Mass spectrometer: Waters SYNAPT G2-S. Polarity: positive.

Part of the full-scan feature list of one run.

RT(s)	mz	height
393	384.274	1.5e2
393	111.038	1.3e2
394	383.261	1.2e2
394	140.989	1.2e2
394	187.121	1.2e2
395	284.239	3.5e2
395	177.123	2.8e2
395	317.050	2.1e2
395	134.937	1.3e2
395	151.106	1.1e2
396	149.018	4.1e2
396	133.059	1.2e2
397	172.972	2.2e2
397	95.967	1.8e2
397	101.958	8.2e1
398	599.411	4.0e2
398	130.002	3.1e2
398	140.962	1.5e2
399	245.135	4.0e2
399	181.929	3.9e2
399	193.136	3.1e2
399	201.884	2.6e2
399	208.942	2.2e2
399	105.027	1.6e2
399	92.960	1.3e2
401	161.006	3.2e2
401	261.130	2.4e2
401	229.106	1.8e2
401	109.963	1.8e2
401	179.912	1.2e2
401	136.924	1.1e2
402	158.091	3.6e2
402	231.088	3.4e2
402	213.108	2.9e2
402	97.985	1.7e2
402	278.099	1.2e2
402	163.107	1.1e2
404	192.143	1.7e2
404	279.865	1.6e2
404	289.161	1.4e2
406	182.958	4.7e2
406	453.219	4.5e2
406	231.099	3.6e2
406	197.125	3.2e2
406	145.030	1.9e2
406	309.190	1.4e2
407	112.950	4.8e2
407	142.961	3.5e2
407	163.035	2.6e2
407	214.141	2.4e2
407	118.080	1.3e2
407	272.880	1.1e2
408	413.276	3.7e2
408	218.926	2.0e2
409	138.967	2.6e2
409	293.111	1.9e2
409	275.146	1.9e2
409	251.123	1.6e2
409	143.952	1.5e2
411	170.091	3.0e2
411	229.139	2.6e2
411	175.105	1.3e2
412	257.099	2.0e2
412	182.131	1.5e2
413	136.926	2.7e2
413	97.955	2.0e2
413	101.934	1.5e2
414	284.238	4.5e2
414	429.249	2.7e2
414	302.081	1.5e2
416	199.145	2.5e2
417	174.145	3.0e2
417	144.977	2.2e2
417	231.096	1.8e2
417	114.085	1.8e2
418	245.133	4.4e2
418	497.244	3.9e2
418	135.075	3.1e2
418	197.075	1.3e2
418	151.070	1.1e2
419	181.929	3.7e2
419	167.913	2.6e2
419	133.080	1.3e2
419	218.108	1.2e2
419	349.184	1.0e2
419	199.090	4.2e2
419	118.079	2.0e2
419	136.916	1.6e2
420	145.029	3.8e2
420	201.109	1.8e2
420	139.958	1.3e2
420	223.905	1.2e2
421	118.058	2.0e2
421	148.034	1.6e2
421	258.884	1.4e2
421	134.937	1.0e2
422	334.225	4.2e2
422	312.329	3.7e2
422	150.121	3.0e2
422	140.958	2.4e2
423	149.018	3.7e2
423	284.295	3.5e2
423	413.272	1.9e2
423	166.954	1.6e2
423	233.070	1.3e2
423	182.130	1.3e2
424	144.074	1.5e2
424	214.915	4.7e2
424	114.961	3.5e2
424	259.154	2.5e2
424	208.942	1.8e2
424	138.966	1.8e2
424	236.937	1.8e2
424	175.107	1.5e2
424	117.928	1.5e2
424	105.947	1.3e2
425	259.150	4.6e2
425	182.186	3.3e2
425	179.060	2.0e2
425	239.088	1.8e2
425	113.932	1.0e2
425	305.160	7.9e1
426	548.384	1.6e2
426	163.106	1.5e2
426	101.943	1.4e2
427	219.053	3.3e2
429	213.107	4.7e2
429	144.976	1.9e2
429	208.939	1.8e2
429	97.953	1.6e2
429	124.959	1.3e2
429	223.903	9.1e1
430	268.910	3.0e2
430	222.957	2.0e2
430	105.026	1.9e2
430	199.176	1.8e2
430	293.109	1.5e2
430	90.970	1.1e2
430	227.125	1.1e2
430	215.088	1.0e2
431	190.929	4.4e2
431	131.924	2.5e2
431	214.140	2.5e2
431	140.988	2.3e2
431	231.121	2.2e2
431	123.074	2.0e2
432	209.924	2.7e2
432	127.974	2.1e2
432	279.861	1.4e2
432	179.986	1.0e2
433	181.105	4.0e2
433	127.026	1.8e2
434	114.965	3.1e2
434	153.087	2.0e2
434	247.891	1.6e2
434	105.948	1.3e2
435	569.331	4.6e2
435	547.348	4.3e2
435	281.098	2.0e2
435	279.866	1.9e2
436	141.978	3.7e2
436	143.954	2.7e2
436	98.963	1.7e2
436	318.230	1.7e2
436	384.271	1.5e2
436	133.922	1.4e2
436	262.858	9.1e1
437	143.974	1.1e2
437	192.945	3.5e2
437	158.956	1.7e2
438	92.960	2.2e2
438	204.112	1.6e2
438	179.101	1.6e2
438	195.116	1.5e2
439	197.124	3.7e2
439	156.038	3.6e2
439	258.885	2.1e2
439	164.139	2.1e2
439	172.127	1.6e2
439	241.882	1.3e2
442	135.987	2.4e2
442	97.984	2.3e2
442	95.967	2.0e2
442	125.980	4.5e2
442	137.958	3.2e2
442	144.075	3.0e2
442	289.164	2.3e2
442	130.001	1.7e2
442	223.091	1.3e2
443	171.095	2.3e2
443	235.046	1.9e2
443	140.991	1.9e2
443	166.955	1.6e2
444	163.034	2.9e2
444	140.063	2.3e2
444	252.027	1.7e2
445	192.143	4.1e2
445	713.453	2.8e2
445	199.146	2.3e2
445	277.098	1.7e2
